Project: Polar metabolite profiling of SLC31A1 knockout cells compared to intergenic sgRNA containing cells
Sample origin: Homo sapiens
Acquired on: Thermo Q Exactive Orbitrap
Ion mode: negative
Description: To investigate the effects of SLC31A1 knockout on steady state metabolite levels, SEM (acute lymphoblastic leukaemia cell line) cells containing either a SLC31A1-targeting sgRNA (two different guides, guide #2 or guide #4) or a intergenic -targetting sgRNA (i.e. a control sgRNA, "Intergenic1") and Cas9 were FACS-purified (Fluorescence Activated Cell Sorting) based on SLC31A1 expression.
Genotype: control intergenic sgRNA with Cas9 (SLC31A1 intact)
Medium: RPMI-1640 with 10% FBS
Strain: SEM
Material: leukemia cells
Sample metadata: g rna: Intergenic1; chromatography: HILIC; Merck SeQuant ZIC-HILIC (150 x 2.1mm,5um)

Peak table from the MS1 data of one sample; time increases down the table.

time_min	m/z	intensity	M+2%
5.27	167.988	1.7e6	-
5.27	230.994	1.7e6	-
5.27	244.007	1.5e6	-
5.28	154.048	2.1e6	-
5.28	78.906	1.7e6	-
5.30	353.974	2.2e6	-
5.30	306.840	1.8e6	-
5.34	197.977	2.3e6	-
5.34	192.979	1.7e6	-
5.34	310.977	1.1e6	-
5.40	239.019	1.5e6	-
5.40	123.009	9.8e5	-
5.42	129.019	2.2e6	-
5.42	199.022	1.7e6	-
5.44	214.009	1.7e6	-
5.44	461.074	1.2e6	-
5.44	244.007	8.6e5	-
5.44	293.175	5.8e5	-
5.46	246.023	1.7e6	-
5.46	187.022	1.4e6	-
5.46	211.025	8.9e5	-
5.46	154.048	8.6e5	-
5.46	243.051	6.4e5	-
5.46	84.444	4.9e5	-
5.48	261.010	1.4e6	-
5.48	259.046	1.1e6	-
5.48	226.009	8.7e5	-
5.49	245.971	9.7e5	-
5.49	322.988	8.1e5	-
5.49	229.035	6.7e5	-
5.49	233.015	3.3e5	-
5.53	152.985	1.1e6	-
5.53	380.985	1.1e6	-
5.53	277.019	8.1e5	-
5.55	220.179	5.8e5	-
5.55	159.030	5.4e5	-
5.57	75.009	7.0e5	-
5.57	157.062	6.2e5	-
5.57	586.983	5.1e5	-
5.57	136.994	4.9e5	-
